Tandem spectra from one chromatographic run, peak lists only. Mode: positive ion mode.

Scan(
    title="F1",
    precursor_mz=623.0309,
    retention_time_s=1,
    masses=[623.0286, 540.0089, 558.0092, 540.1310, 415.9629, 455.9938, 204.9806, 266.9350, 477.9927, 395.9803, 473.1489, 559.0190, 363.9774, 291.9337],
    heights=[100, 94, 45, 30, 30, 30, 27, 27, 27, 27, 27, 27, 24, 24]
)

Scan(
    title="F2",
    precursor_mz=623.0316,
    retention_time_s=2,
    masses=[623.0289, 540.0091, 475.9923, 558.0134, 331.9579, 393.9626, 455.9880, 477.9948, 351.9668, 415.9633, 538.1620, 620.2040, 100.9631, 560.0867],
    heights=[100, 88, 28, 23, 23, 22, 19, 17, 17, 14, 14, 12, 12, 11]
)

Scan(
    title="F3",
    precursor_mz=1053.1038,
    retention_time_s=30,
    masses=[922.0121, 923.0126, 924.0080, 204.0656, 606.9473, 133.0609, 436.9272, 132.1042, 268.1027, 182.0804],
    heights=[100, 18, 13, 12, 9, 8, 8, 7, 6, 6]
)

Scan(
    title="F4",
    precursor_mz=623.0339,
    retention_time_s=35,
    masses=[623.0366, 540.0104, 558.0143, 269.9313, 204.9774, 136.0626, 393.9673, 475.9910, 349.9760, 415.9719, 572.2242, 331.9530, 385.8963, 477.9955],
    heights=[100, 80, 39, 27, 26, 25, 25, 25, 23, 22, 20, 19, 19, 19]
)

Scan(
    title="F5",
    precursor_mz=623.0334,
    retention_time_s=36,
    masses=[540.0084, 623.0292, 477.9917, 475.9961, 351.9559, 393.9651, 130.1037, 183.9861, 290.9518, 440.0788, 508.2341, 541.0133, 168.9693, 226.0399],
    heights=[100, 87, 37, 34, 21, 19, 18, 17, 17, 15, 15, 15, 14, 14]
)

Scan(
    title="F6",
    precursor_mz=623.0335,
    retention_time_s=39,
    masses=[623.0303, 558.0104, 540.0082, 477.9885, 475.9980, 393.9706, 413.9689, 455.9911, 269.9306, 112.0531, 322.1145, 176.0733, 243.9295, 217.9547],
    heights=[100, 55, 49, 40, 34, 30, 25, 24, 21, 20, 20, 19, 19, 18]
)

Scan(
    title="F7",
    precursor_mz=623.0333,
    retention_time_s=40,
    masses=[623.0320, 540.0092, 541.0010, 477.9845, 393.9648, 355.1244, 475.9947, 136.0706, 620.6686, 146.0120, 292.9218, 323.0535, 355.0773, 350.0184],
    heights=[100, 84, 45, 44, 44, 30, 29, 26, 26, 25, 25, 25, 25, 24]
)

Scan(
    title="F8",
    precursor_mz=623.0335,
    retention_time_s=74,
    masses=[540.0077, 623.0333, 558.0146, 455.9886, 413.9843, 415.9706, 331.9524, 478.9896, 477.9911, 541.0159, 53.9953, 291.9426, 312.9404, 373.1941],
    heights=[100, 82, 42, 34, 29, 24, 24, 24, 23, 23, 22, 21, 21, 21]
)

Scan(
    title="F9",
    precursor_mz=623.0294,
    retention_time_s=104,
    masses=[623.0328, 540.0034, 558.0189, 478.0195, 415.9724, 541.0023, 393.9732, 475.9952, 125.9921, 247.9348, 287.9478, 171.9458, 123.9970, 174.0399],
    heights=[100, 78, 43, 38, 37, 30, 30, 29, 27, 26, 24, 22, 22, 20]
)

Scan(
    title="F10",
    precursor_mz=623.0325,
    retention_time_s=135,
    masses=[623.0302, 477.9926, 540.0027, 558.0125, 475.9934, 415.9745, 455.9912, 331.9521, 478.9747, 555.2104, 484.8045, 541.0074, 456.9595, 279.9201],
    heights=[100, 52, 46, 36, 33, 23, 21, 20, 19, 19, 19, 19, 16, 16]
)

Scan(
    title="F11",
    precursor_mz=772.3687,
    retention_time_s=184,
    masses=[358.1945, 512.2433, 625.3135, 286.1397, 772.3645, 183.1443, 115.0934, 261.1483, 751.4111, 255.1479, 337.1847, 283.0881, 709.2085, 114.9271],
    heights=[100, 32, 27, 25, 22, 22, 21, 21, 18, 18, 18, 18, 18, 17]
)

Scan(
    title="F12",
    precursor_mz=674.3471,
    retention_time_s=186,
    masses=[244.1295, 261.1278, 331.1707, 199.1815, 381.2200, 620.2368, 201.0825, 227.1046, 436.7235, 156.0978, 487.2490, 505.5705, 143.0889, 84.0823],
    heights=[100, 34, 25, 21, 20, 16, 16, 15, 15, 15, 15, 15, 14, 14]
)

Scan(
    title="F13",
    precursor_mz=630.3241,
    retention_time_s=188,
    masses=[244.1305, 245.1316, 387.2073, 139.0868, 369.1864, 101.1088, 157.1315, 186.1261, 147.0806, 243.1334, 453.2352, 495.1743, 311.9314, 222.0909],
    heights=[100, 27, 26, 19, 19, 18, 17, 15, 14, 13, 13, 13, 13, 12]
)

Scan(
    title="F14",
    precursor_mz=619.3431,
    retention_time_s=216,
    masses=[540.0075, 558.0167, 229.1548, 392.2160, 393.9725, 228.1393, 372.0961, 230.1564, 201.1306, 519.9794, 477.9990, 413.9756, 616.2909, 266.9699],
    heights=[100, 63, 61, 60, 52, 50, 42, 41, 37, 36, 35, 33, 33, 33]
)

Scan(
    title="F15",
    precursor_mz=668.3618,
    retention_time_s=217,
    masses=[212.1022, 229.1533, 440.2468, 441.2538, 213.1086, 343.1950, 326.1787, 356.2204, 230.1551, 184.1126, 309.1430, 250.0900, 492.0440, 229.1189],
    heights=[100, 93, 73, 26, 21, 19, 16, 15, 15, 13, 13, 13, 13, 13]
)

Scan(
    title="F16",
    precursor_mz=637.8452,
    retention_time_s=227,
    masses=[217.1205, 256.1290, 274.1391, 218.1071, 86.0974, 231.1023, 588.3119, 488.2685, 321.1230, 218.1274, 375.1897, 328.1873, 357.1730, 172.1597],
    heights=[100, 37, 34, 29, 28, 27, 26, 25, 24, 23, 22, 21, 21, 20]
)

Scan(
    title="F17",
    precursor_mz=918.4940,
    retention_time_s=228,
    masses=[190.1108, 204.0901, 132.9829, 733.2626, 915.3616, 875.6400, 410.2803, 567.2083, 317.8365, 883.4512, 587.3143, 612.9860, 859.0726, 238.0876],
    heights=[100, 94, 86, 86, 83, 82, 77, 77, 76, 76, 73, 73, 71, 70]
)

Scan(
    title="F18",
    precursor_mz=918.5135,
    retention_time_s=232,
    masses=[355.0628, 271.1369, 565.9219, 810.4111, 640.9828, 648.3161, 136.0748, 377.0473, 401.1479, 576.3158, 673.4159, 864.0329, 264.1388, 495.2462],
    heights=[100, 70, 69, 68, 64, 63, 62, 62, 61, 61, 61, 59, 57, 55]
)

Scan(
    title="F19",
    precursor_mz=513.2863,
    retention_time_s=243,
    masses=[245.1148, 171.1486, 455.2654, 472.2843, 246.1202, 148.0590, 342.1805, 120.0830, 199.1498, 486.2685, 217.1320, 199.1085, 355.1656, 183.1464],
    heights=[100, 41, 25, 18, 16, 13, 12, 11, 11, 9, 9, 9, 9, 9]
)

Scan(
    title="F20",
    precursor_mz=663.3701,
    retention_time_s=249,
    masses=[199.1817, 385.2073, 86.0976, 399.2277, 286.1401, 272.1271, 227.1787, 244.1307, 287.1408, 471.3002, 171.1156, 265.1536, 498.2892, 357.2144],
    heights=[100, 69, 67, 62, 61, 57, 56, 44, 40, 30, 29, 27, 26, 26]
)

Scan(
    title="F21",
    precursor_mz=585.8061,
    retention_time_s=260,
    masses=[182.0813, 165.0553, 136.0799, 444.2054, 205.0968, 86.1012, 120.0830, 328.1767, 364.6573, 159.1276, 213.1278, 315.1670, 189.1748, 213.1555],
    heights=[100, 36, 34, 32, 27, 24, 23, 23, 19, 16, 15, 15, 15, 14]
)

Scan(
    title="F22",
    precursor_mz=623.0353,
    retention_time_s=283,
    masses=[623.0302, 540.0053, 120.0845, 371.9666, 173.1263, 477.9899, 331.9565, 455.9892, 602.0200, 125.9943, 309.9483, 415.9742, 237.0645, 234.1051],
    heights=[100, 67, 35, 34, 30, 26, 25, 25, 24, 22, 22, 21, 21, 20]
)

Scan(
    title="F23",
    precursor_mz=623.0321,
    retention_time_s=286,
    masses=[558.0226, 623.0306, 540.0056, 477.9888, 541.0115, 415.9799, 351.9533, 457.9950, 333.9466, 383.0273, 357.1800, 511.0567, 290.0085, 272.9401],
    heights=[100, 80, 76, 72, 63, 46, 43, 39, 38, 30, 30, 28, 28, 27]
)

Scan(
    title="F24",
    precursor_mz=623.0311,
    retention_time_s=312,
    masses=[540.0091, 623.0348, 558.0180, 140.1439, 455.9774, 395.9727, 414.9857, 393.9655, 541.0118, 586.8663, 331.9479, 477.9876, 248.9751, 208.9663],
    heights=[100, 100, 42, 37, 35, 33, 31, 29, 29, 29, 28, 28, 27, 26]
)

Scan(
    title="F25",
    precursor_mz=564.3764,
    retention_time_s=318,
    masses=[564.3817, 395.4750, 93.0725, 292.2928, 202.1130, 157.0956, 421.3343, 197.0192, 223.0761, 481.2876, 337.0940, 433.0598, 204.0989, 252.8294],
    heights=[100, 99, 96, 85, 80, 78, 78, 76, 75, 75, 73, 73, 70, 70]
)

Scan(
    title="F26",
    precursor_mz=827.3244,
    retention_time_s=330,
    masses=[425.1576, 426.1545, 424.4000, 446.8140, 313.1376, 173.1263, 185.0744, 595.2081, 374.7127, 520.9501, 712.0231, 400.2090, 766.5540, 241.1310],
    heights=[100, 25, 17, 16, 16, 14, 14, 13, 13, 12, 12, 12, 12, 12]
)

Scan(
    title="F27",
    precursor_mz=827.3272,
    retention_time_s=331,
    masses=[425.1541, 426.1585, 697.0912, 401.1002, 507.7682, 207.1259, 292.0786, 423.9414, 217.1045, 243.1446, 282.9179, 305.1723, 443.2077, 357.9883],
    heights=[100, 33, 18, 17, 15, 15, 14, 13, 13, 13, 13, 13, 13, 12]
)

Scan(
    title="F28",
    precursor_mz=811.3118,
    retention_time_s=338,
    masses=[425.1365, 409.1620, 426.1393, 427.1343, 410.1646, 428.1383, 411.1679, 223.0965, 122.0779, 105.0767, 131.0029, 184.0749, 194.1805, 479.0741],
    heights=[100, 33, 28, 13, 8, 6, 3, 3, 3, 3, 3, 3, 3, 3]
)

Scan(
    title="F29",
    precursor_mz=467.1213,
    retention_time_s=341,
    masses=[409.1607, 410.1663, 143.0035, 191.0274, 86.0975, 277.0407, 167.0061, 237.0889, 314.0914, 98.9718, 133.0885, 410.2363, 409.2179, 243.0051],
    heights=[100, 34, 18, 13, 13, 11, 11, 11, 11, 11, 10, 10, 10, 9]
)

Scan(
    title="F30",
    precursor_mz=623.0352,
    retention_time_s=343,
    masses=[623.0358, 540.0105, 413.9828, 409.1642, 410.1809, 621.4193, 411.9890, 558.0094, 393.9697, 109.9761, 333.9590, 604.3654, 204.9773, 113.0026],
    heights=[100, 81, 57, 50, 40, 39, 38, 34, 29, 27, 25, 24, 23, 22]
)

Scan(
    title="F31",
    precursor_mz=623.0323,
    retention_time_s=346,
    masses=[540.0062, 455.9854, 623.0325, 558.0214, 541.0167, 282.2847, 475.9903, 289.9514, 475.8737, 264.2593, 393.9721, 415.9749, 353.9604, 370.8442],
    heights=[100, 64, 62, 49, 46, 41, 39, 27, 26, 24, 24, 23, 22, 22]
)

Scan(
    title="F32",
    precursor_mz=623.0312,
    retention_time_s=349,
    masses=[540.0082, 623.0297, 282.2787, 204.9744, 558.0112, 393.9656, 331.9556, 541.0039, 295.1509, 453.1812, 478.9691, 283.2725, 395.9613, 166.9830],
    heights=[100, 94, 67, 50, 45, 42, 34, 34, 32, 32, 32, 30, 29, 28]
)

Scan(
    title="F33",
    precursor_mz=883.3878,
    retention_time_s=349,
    masses=[453.1880, 454.1920, 243.1322, 162.0446, 164.9931, 453.2828, 142.9584, 454.2468, 455.1948, 576.1966, 314.9411, 316.0887, 133.0633, 469.0210],
    heights=[100, 47, 14, 13, 13, 12, 12, 11, 11, 11, 11, 11, 10, 10]
)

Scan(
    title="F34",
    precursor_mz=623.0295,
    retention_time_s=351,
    masses=[623.0277, 540.0017, 558.0311, 455.9923, 282.2771, 476.9879, 255.1066, 525.1591, 477.9846, 621.4293, 295.9228, 566.1245, 602.0062, 603.0163],
    heights=[100, 74, 40, 31, 30, 30, 28, 28, 26, 25, 24, 24, 24, 24]
)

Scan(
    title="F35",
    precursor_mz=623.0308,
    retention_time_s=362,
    masses=[539.9961, 475.9937, 623.0349, 477.9924, 558.0193, 310.2457, 395.9601, 300.1475, 265.1574, 558.0576, 542.0293, 246.9782, 488.2505, 620.2375],
    heights=[100, 92, 77, 61, 60, 37, 37, 35, 35, 33, 32, 32, 30, 30]
)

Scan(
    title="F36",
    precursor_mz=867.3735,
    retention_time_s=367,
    masses=[453.1671, 454.1708, 437.1931, 455.1711, 456.1758, 182.0846, 452.3476, 438.1955, 272.1687, 495.2237, 453.2456, 155.0095, 456.4875, 455.3416],
    heights=[100, 22, 15, 8, 7, 4, 4, 4, 4, 4, 4, 3, 3, 3]
)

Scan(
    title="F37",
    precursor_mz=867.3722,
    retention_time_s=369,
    masses=[453.1668, 454.1704, 437.1928, 455.1745, 603.5223, 202.1127, 395.1740, 438.1914, 301.2261, 265.1053, 390.2736, 452.2544, 813.5027, 282.1424],
    heights=[100, 37, 25, 14, 10, 10, 9, 9, 9, 9, 9, 8, 8, 8]
)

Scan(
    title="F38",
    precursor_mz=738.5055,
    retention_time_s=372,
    masses=[437.1949, 438.2010, 738.5071, 434.7282, 439.1897, 310.9183, 321.9003, 325.1468, 573.0134, 135.0818, 436.7157, 581.0065, 215.1231, 593.1001],
    heights=[100, 32, 20, 19, 18, 14, 14, 13, 13, 13, 12, 12, 12, 12]
)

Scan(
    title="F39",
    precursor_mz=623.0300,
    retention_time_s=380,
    masses=[540.0059, 623.0289, 477.9897, 455.9777, 413.9763, 611.3086, 86.1066, 393.9693, 475.9960, 138.1298, 274.9280, 203.0094, 243.9415, 270.2371],
    heights=[100, 92, 88, 63, 48, 47, 43, 43, 42, 41, 41, 38, 38, 38]
)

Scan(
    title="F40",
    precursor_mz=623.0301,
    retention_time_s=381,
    masses=[540.0066, 623.0305, 476.0003, 331.9423, 393.9738, 558.0121, 416.9670, 455.9859, 477.9818, 271.0077, 375.0356, 539.9345, 413.9849, 166.1081],
    heights=[100, 93, 88, 79, 57, 47, 45, 42, 42, 39, 39, 39, 38, 35]
)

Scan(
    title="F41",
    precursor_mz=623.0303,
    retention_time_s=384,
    masses=[540.0022, 623.0365, 393.9699, 455.9827, 477.9848, 415.9724, 456.0162, 373.9778, 394.1395, 331.9636, 223.0580, 166.0594, 352.0105, 571.4438],
    heights=[100, 70, 47, 43, 42, 41, 30, 28, 28, 27, 25, 25, 25, 24]
)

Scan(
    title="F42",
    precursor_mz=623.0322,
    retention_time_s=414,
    masses=[540.0092, 623.0300, 477.9778, 558.0239, 478.9896, 245.9764, 390.0540, 156.0979, 445.2688, 288.9445, 283.3225, 446.2844, 204.9686, 410.7155],
    heights=[100, 95, 41, 33, 29, 28, 28, 26, 25, 24, 24, 23, 22, 22]
)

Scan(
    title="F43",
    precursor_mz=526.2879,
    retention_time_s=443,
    masses=[184.0751, 465.2381, 526.2877, 341.3035, 524.3739, 185.0753, 126.0097, 483.2391, 104.1120, 279.0889, 355.3017, 485.2766, 247.2092, 249.1790],
    heights=[100, 37, 20, 18, 12, 9, 9, 9, 9, 8, 7, 7, 7, 7]
)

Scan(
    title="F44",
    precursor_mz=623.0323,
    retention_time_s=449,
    masses=[623.0388, 264.2760, 414.9726, 540.0037, 287.9498, 621.4097, 477.9851, 243.9542, 227.9896, 492.6837, 164.9292, 495.9984, 539.9534, 351.9536],
    heights=[100, 89, 76, 73, 57, 51, 50, 49, 43, 43, 40, 40, 40, 39]
)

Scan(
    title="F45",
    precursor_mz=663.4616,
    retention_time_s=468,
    masses=[663.4656, 398.7630, 95.8934, 491.2996, 190.1303, 430.7960, 262.0980, 363.1899, 365.9378, 497.2791, 433.3206, 495.2682, 231.0676, 232.9387],
    heights=[100, 16, 15, 15, 15, 14, 14, 14, 13, 13, 12, 12, 12, 12]
)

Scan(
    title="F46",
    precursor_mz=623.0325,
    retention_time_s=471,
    masses=[620.4362, 623.0327, 481.3755, 540.0129, 558.0052, 184.0791, 413.9850, 619.4390, 415.9756, 264.2696, 475.9918, 584.3796, 477.9941, 455.9994],
    heights=[100, 79, 69, 64, 59, 58, 55, 51, 51, 49, 42, 41, 41, 40]
)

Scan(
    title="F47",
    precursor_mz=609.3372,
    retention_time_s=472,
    masses=[609.3367, 184.0743, 106.0530, 310.0004, 258.1063, 473.3526, 207.1085, 164.9317, 220.1433, 258.1702, 342.0238, 425.3870, 463.3295, 606.4236],
    heights=[100, 34, 15, 13, 11, 10, 10, 9, 9, 9, 9, 8, 8, 8]
)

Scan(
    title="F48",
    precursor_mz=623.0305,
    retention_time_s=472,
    masses=[477.9885, 621.4236, 540.0046, 620.4343, 558.0170, 623.0303, 136.0190, 168.1098, 331.9616, 271.9874, 248.1165, 329.2744, 340.2872, 176.0335],
    heights=[100, 91, 74, 72, 64, 61, 50, 48, 48, 47, 46, 46, 46, 45]
)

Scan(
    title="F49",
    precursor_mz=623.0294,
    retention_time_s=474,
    masses=[539.9987, 184.0785, 623.0217, 264.2739, 267.8961, 620.4426, 356.9631, 321.2419, 333.9548, 621.4289, 583.9182, 374.0353, 144.0679, 558.0180],
    heights=[100, 69, 62, 55, 54, 51, 41, 41, 38, 38, 38, 36, 34, 34]
)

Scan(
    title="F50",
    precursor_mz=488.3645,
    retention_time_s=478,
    masses=[488.3653, 485.4957, 184.0749, 232.1714, 419.2350, 285.1119, 296.7682, 327.8908, 197.9156, 305.1547, 146.9838, 184.1019, 486.8413, 281.0951],
    heights=[100, 44, 42, 39, 39, 36, 33, 33, 32, 32, 31, 31, 29, 27]
)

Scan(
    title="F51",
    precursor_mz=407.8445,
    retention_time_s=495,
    masses=[184.0763, 264.2679, 185.0770, 340.2141, 265.2739, 116.0509, 368.3942, 309.1088, 264.3035, 108.0480, 262.2554, 98.9856, 86.0984, 129.1350],
    heights=[100, 50, 22, 16, 16, 15, 15, 14, 14, 14, 14, 13, 13, 13]
)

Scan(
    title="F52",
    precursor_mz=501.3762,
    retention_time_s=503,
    masses=[501.3751, 136.0515, 300.0197, 498.3380, 105.1113, 169.0853, 331.7316, 218.1246, 498.3690, 313.2003, 442.2032, 346.0794, 153.0998, 97.0647],
    heights=[100, 34, 25, 13, 12, 11, 11, 10, 10, 10, 10, 10, 9, 9]
)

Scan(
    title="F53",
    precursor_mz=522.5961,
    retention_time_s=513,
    masses=[522.5981, 340.3536, 384.3616, 155.0155, 285.2130, 242.2838, 343.2054, 266.2820, 443.9447, 481.6715, 519.2593, 133.0657, 282.1896, 283.2893],
    heights=[100, 15, 12, 12, 11, 11, 11, 10, 10, 10, 9, 9, 9, 9]
)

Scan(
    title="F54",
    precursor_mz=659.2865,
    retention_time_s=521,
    masses=[659.2880, 184.0730, 639.3118, 584.2302, 647.7996, 497.9436, 583.2529, 582.2701, 657.1830, 311.3074, 526.1879, 300.1888, 487.2802, 104.1071],
    heights=[100, 9, 8, 8, 7, 7, 7, 6, 6, 6, 6, 5, 5, 5]
)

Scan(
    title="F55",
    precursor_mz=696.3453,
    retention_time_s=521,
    masses=[659.2867, 581.2430, 239.2353, 637.3054, 551.4987, 638.3123, 552.5081, 239.9993, 582.2479, 659.3638, 379.0539, 525.2142, 133.0976, 443.2200],
    heights=[100, 40, 37, 30, 25, 25, 20, 18, 16, 15, 13, 13, 13, 13]
)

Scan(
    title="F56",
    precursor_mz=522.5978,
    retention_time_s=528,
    masses=[522.5970, 184.0699, 259.0721, 520.5630, 388.7600, 270.3142, 370.1021, 145.1055, 381.3334, 459.4022, 352.0334, 162.0548, 360.1695, 325.2332],
    heights=[100, 8, 8, 8, 8, 7, 6, 6, 6, 6, 6, 6, 6, 5]
)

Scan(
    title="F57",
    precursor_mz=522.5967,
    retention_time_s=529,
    masses=[522.5988, 265.2662, 212.0959, 486.7056, 270.1525, 445.9276, 166.1030, 84.0860, 97.1040, 359.2077, 134.0925, 184.0697, 480.5332, 144.1110],
    heights=[100, 8, 8, 7, 7, 6, 6, 6, 6, 6, 5, 5, 5, 5]
)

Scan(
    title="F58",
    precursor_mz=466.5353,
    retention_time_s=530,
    masses=[466.5345, 184.0739, 271.1401, 299.1358, 381.3446, 226.0398, 311.2969, 145.0479, 168.8091, 171.1233, 159.1150, 207.0631, 411.1830, 369.3403],
    heights=[100, 15, 12, 11, 9, 8, 8, 8, 7, 7, 7, 7, 7, 7]
)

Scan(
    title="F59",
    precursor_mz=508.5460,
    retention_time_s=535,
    masses=[508.5458, 284.2933, 375.7683, 88.0825, 150.1460, 390.0509, 286.3088, 328.1869, 506.5603, 146.0170, 432.3698, 134.0444, 254.2540, 407.2832],
    heights=[100, 15, 12, 11, 10, 10, 9, 9, 9, 9, 8, 8, 8, 8]
)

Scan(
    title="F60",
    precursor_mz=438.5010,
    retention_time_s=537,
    masses=[438.5021, 314.2924, 300.2992, 256.9773, 264.2681, 256.0858, 436.4003, 184.2073, 196.0661, 215.2165, 158.9896, 204.0250, 367.8033, 199.0584],
    heights=[100, 13, 13, 13, 12, 12, 12, 12, 12, 12, 11, 11, 11, 11]
)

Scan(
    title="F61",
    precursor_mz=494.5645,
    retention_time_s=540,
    masses=[494.5631, 242.2485, 256.2614, 270.3166, 203.0519, 84.0822, 182.1972, 111.0814, 242.2866, 243.1194, 271.2805, 286.3078, 363.7917, 279.8331],
    heights=[100, 10, 6, 5, 5, 4, 4, 4, 4, 4, 4, 4, 4, 4]
)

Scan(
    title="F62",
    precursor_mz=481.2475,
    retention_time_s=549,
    masses=[481.2472, 275.0837, 425.1617, 425.1877, 256.2981, 228.2657, 426.1829, 405.2070, 152.1545, 109.1043, 426.2403, 85.1007, 439.3199, 303.0956],
    heights=[100, 27, 21, 18, 16, 15, 15, 15, 14, 14, 14, 14, 14, 13]
)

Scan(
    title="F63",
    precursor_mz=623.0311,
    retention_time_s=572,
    masses=[540.0137, 623.0273, 282.2804, 264.2651, 620.9235, 620.4352, 227.9564, 241.1647, 331.9503, 202.0477, 122.1043, 239.2515, 341.0099, 126.0544],
    heights=[100, 82, 43, 42, 41, 37, 32, 32, 31, 31, 30, 29, 29, 27]
)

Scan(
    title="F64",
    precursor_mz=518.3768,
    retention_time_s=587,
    masses=[361.1950, 417.2539, 305.1320, 362.2023, 473.3146, 418.2602, 515.3632, 149.0227, 516.3176, 419.2604, 516.3884, 454.9354, 249.0667, 475.0722],
    heights=[100, 62, 40, 34, 22, 16, 14, 14, 12, 12, 10, 9, 9, 9]
)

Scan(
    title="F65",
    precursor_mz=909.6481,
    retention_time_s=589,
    masses=[909.6476, 162.0753, 283.0232, 305.9799, 578.5177, 250.0089, 577.5197, 310.1987, 318.9868, 341.3047, 87.0436, 120.9695, 358.2598, 627.5426],
    heights=[100, 25, 21, 19, 17, 15, 15, 14, 14, 13, 13, 13, 13, 12]
)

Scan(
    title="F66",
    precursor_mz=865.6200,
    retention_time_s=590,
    masses=[865.6260, 605.5502, 184.0725, 667.4794, 725.5010, 535.1147, 269.9992, 782.5671, 89.1096, 323.0214, 217.0928, 805.5801, 863.6829, 397.3828],
    heights=[100, 15, 14, 13, 12, 11, 11, 11, 11, 11, 10, 10, 10, 10]
)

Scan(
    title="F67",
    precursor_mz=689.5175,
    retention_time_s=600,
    masses=[689.5157, 551.5032, 319.2199, 636.2815, 687.5360, 94.8858, 183.1002, 184.8906, 653.3267, 369.7885, 309.2881, 351.2096, 490.5068, 675.6776],
    heights=[100, 32, 17, 10, 10, 9, 9, 9, 9, 9, 8, 8, 8, 8]
)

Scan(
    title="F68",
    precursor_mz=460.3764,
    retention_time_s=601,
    masses=[460.3770, 418.3303, 458.4700, 132.1158, 116.0681, 302.2556, 242.2838, 100.9453, 310.0953, 197.1113, 280.9555, 457.3580, 168.9720, 357.7139],
    heights=[100, 43, 24, 17, 16, 15, 13, 12, 12, 11, 11, 11, 11, 11]
)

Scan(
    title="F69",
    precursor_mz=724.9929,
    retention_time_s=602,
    masses=[200.1192, 666.4843, 87.0462, 184.0739, 229.1424, 667.4883, 685.4324, 261.1741, 203.1297, 175.1341, 631.4119, 316.2186, 117.0890, 396.3454],
    heights=[100, 95, 91, 78, 77, 73, 56, 54, 46, 38, 37, 35, 32, 31]
)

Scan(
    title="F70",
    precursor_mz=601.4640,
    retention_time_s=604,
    masses=[601.4674, 599.4467, 324.9573, 311.1922, 473.3061, 217.1984, 125.0723, 87.0464, 153.0535, 503.3708, 323.0002, 525.4019, 264.1392, 580.5955],
    heights=[100, 12, 10, 9, 9, 9, 9, 9, 8, 8, 8, 8, 8, 8]
)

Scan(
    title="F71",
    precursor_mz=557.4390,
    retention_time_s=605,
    masses=[557.4387, 78.0643, 359.0796, 353.2798, 203.1258, 245.1012, 274.1203, 89.0626, 121.0676, 147.0658, 87.0463, 254.2599, 518.3760, 364.8203],
    heights=[100, 15, 14, 13, 12, 12, 12, 12, 12, 11, 11, 11, 10, 10]
)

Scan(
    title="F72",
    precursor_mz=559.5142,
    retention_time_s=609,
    masses=[559.5111, 557.4420, 457.2652, 515.3184, 87.0481, 157.0132, 311.3039, 387.3772, 341.3001, 359.3357, 308.3089, 557.5168, 357.3564, 284.2668],
    heights=[100, 58, 54, 49, 47, 47, 47, 46, 46, 46, 44, 44, 43, 42]
)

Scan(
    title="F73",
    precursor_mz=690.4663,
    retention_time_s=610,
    masses=[551.4939, 690.4649, 157.1201, 549.4819, 686.4918, 687.4904, 184.0747, 206.1413, 552.4980, 264.1899, 145.0867, 247.1339, 216.1823, 186.1246],
    heights=[100, 28, 26, 26, 21, 20, 18, 18, 17, 15, 14, 14, 14, 14]
)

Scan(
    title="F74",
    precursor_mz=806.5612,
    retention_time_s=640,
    masses=[184.0744, 146.9835, 738.5443, 603.5278, 185.0789, 601.4979, 806.5677, 749.5024, 87.0454, 803.5330, 624.5122, 625.5104, 193.1681, 200.1227],
    heights=[100, 44, 35, 17, 17, 15, 15, 14, 14, 13, 13, 13, 13, 13]
)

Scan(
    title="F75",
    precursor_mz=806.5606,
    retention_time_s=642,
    masses=[184.0743, 738.5466, 203.1314, 146.9826, 185.0758, 117.0935, 806.5497, 87.0462, 739.6871, 621.4699, 749.4921, 750.5201, 690.6443, 739.5502],
    heights=[100, 36, 28, 26, 24, 20, 17, 15, 14, 13, 13, 13, 12, 12]
)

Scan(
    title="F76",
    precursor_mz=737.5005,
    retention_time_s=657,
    masses=[184.0739, 735.4517, 599.5033, 575.4952, 597.5024, 737.4915, 565.3403, 206.0059, 577.5198, 166.0928, 133.0885, 337.1887, 695.4631, 99.0826],
    heights=[100, 55, 39, 36, 29, 23, 23, 22, 22, 20, 19, 19, 19, 17]
)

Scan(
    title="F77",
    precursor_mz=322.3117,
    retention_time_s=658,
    masses=[322.3121, 110.0585, 320.3117, 97.0550, 111.0418, 242.1753, 151.1485, 216.1039, 208.1742, 184.8904],
    heights=[100, 11, 8, 8, 8, 7, 6, 6, 6, 5]
)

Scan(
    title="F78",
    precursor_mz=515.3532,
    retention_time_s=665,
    masses=[515.3558, 165.1312, 470.2967, 81.0715, 513.4210, 284.1836, 512.5731, 149.1320, 360.2036, 377.2031, 457.1938, 212.1049, 219.1716, 105.0709],
    heights=[100, 19, 18, 17, 17, 16, 16, 16, 16, 16, 16, 15, 14, 14]
)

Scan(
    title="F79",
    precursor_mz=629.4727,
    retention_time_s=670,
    masses=[629.4736, 319.2160, 627.4650, 87.0479, 313.2686, 109.0667, 317.2027, 109.0999, 184.0730, 193.0875, 260.0831, 91.1264, 157.1224, 139.1149],
    heights=[100, 23, 19, 19, 18, 18, 16, 16, 15, 14, 14, 13, 12, 12]
)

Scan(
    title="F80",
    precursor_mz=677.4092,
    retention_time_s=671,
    masses=[677.4081, 585.2627, 675.5071, 227.1763, 119.0895, 674.4905, 95.0870, 123.1166, 389.1976, 325.0814, 123.0901, 381.1456, 299.9607, 509.4208],
    heights=[100, 24, 20, 17, 17, 17, 16, 15, 15, 15, 15, 14, 14, 13]
)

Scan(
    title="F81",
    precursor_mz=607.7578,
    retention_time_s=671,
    masses=[87.0442, 605.5792, 186.1218, 605.4741, 604.4035, 233.2261, 291.2135, 564.3513, 605.3975, 351.2521, 340.2938, 380.2419, 487.3272, 145.0858],
    heights=[100, 80, 77, 67, 64, 61, 61, 61, 61, 59, 58, 58, 57, 55]
)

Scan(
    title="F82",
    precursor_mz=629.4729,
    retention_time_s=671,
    masses=[629.4743, 627.6143, 90.0556, 627.5744, 373.2355, 627.4847, 260.1601, 269.2345, 181.9448, 412.8161, 243.0943, 319.2212, 585.4023, 384.3580],
    heights=[100, 12, 11, 9, 9, 9, 8, 8, 7, 7, 7, 7, 7, 7]
)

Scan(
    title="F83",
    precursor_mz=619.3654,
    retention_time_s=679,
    masses=[619.3672, 617.5843, 447.2798, 355.0526, 523.5977, 617.3843, 457.9771, 193.0077, 617.5222, 351.2684, 301.1225, 104.1090, 538.9969, 216.9313],
    heights=[100, 35, 20, 19, 19, 19, 18, 18, 18, 17, 17, 17, 17, 16]
)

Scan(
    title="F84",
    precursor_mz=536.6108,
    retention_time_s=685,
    masses=[282.2789, 536.6057, 262.2586, 299.3032, 492.5468, 144.0751, 262.2875, 268.3006, 416.0422, 384.1601, 520.5762, 113.9554, 300.2886, 200.9530],
    heights=[100, 60, 36, 32, 18, 15, 15, 13, 13, 12, 12, 12, 12, 12]
)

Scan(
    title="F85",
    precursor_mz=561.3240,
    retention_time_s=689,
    masses=[559.5166, 561.3278, 559.3776, 457.2795, 310.3103, 183.0625, 226.9429, 558.5033, 282.2752, 299.3011, 482.7496, 151.1119, 255.2340, 544.4897],
    heights=[100, 55, 30, 22, 21, 20, 12, 12, 12, 12, 11, 11, 11, 10]
)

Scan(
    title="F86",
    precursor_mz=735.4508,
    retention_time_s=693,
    masses=[735.4557, 184.0754, 164.0084, 185.0727, 597.4919, 731.5586, 120.9697, 329.1235, 582.3591, 576.5215, 496.2601, 242.2807, 598.4952, 633.4365],
    heights=[100, 73, 29, 22, 19, 19, 19, 17, 17, 16, 16, 14, 13, 13]
)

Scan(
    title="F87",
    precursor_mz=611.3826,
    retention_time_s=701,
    masses=[608.4205, 609.4241, 609.3432, 611.3824, 166.1315, 87.0446, 565.5492, 200.1230, 492.5345, 443.0078, 415.2569, 438.0967, 568.9817, 139.0780],
    heights=[100, 54, 41, 37, 21, 17, 15, 15, 15, 15, 14, 14, 14, 14]
)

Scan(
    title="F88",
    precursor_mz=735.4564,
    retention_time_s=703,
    masses=[735.4509, 184.0744, 575.5098, 731.4796, 416.2302, 173.1581, 216.9294, 120.9747, 732.8160, 677.5562, 121.1031, 242.2813, 419.5094, 83.0904],
    heights=[100, 70, 35, 31, 25, 23, 22, 21, 20, 20, 19, 19, 19, 18]
)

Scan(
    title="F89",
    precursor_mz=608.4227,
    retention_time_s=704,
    masses=[608.4219, 536.6117, 180.1459, 293.2051, 313.2722, 469.5349, 290.2953, 299.1989, 365.0496, 282.2791, 515.3997, 369.0178, 272.9706, 307.3022],
    heights=[100, 2, 2, 2, 2, 2, 2, 2, 2, 2, 2, 2, 2, 2]
)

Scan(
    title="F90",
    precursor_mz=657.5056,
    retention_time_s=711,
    masses=[657.5028, 231.0586, 526.4048, 589.3262, 586.5066, 145.0990, 478.9883, 655.4713, 264.2587, 123.1193, 319.2279, 377.2685, 320.1734, 181.1260],
    heights=[100, 10, 10, 9, 9, 9, 9, 8, 8, 8, 8, 8, 7, 7]
)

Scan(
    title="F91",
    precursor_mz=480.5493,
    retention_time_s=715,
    masses=[480.5461, 282.3297, 255.2838, 325.3045, 268.2902, 172.9954, 437.2726, 436.4748, 249.0067, 256.2618, 157.0880, 478.4656, 351.2093, 127.1459],
    heights=[100, 24, 18, 14, 13, 13, 13, 12, 12, 12, 12, 12, 12, 11]
)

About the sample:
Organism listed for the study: Homo sapiens
Mass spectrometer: maXis
Preparation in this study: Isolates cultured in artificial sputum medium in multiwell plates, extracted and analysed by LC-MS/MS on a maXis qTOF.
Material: culture
Medium: artificial sputum medium
Dataset: CF Strains ASM Media
Tags: Cystic Fibrosis, isolates, pathogen
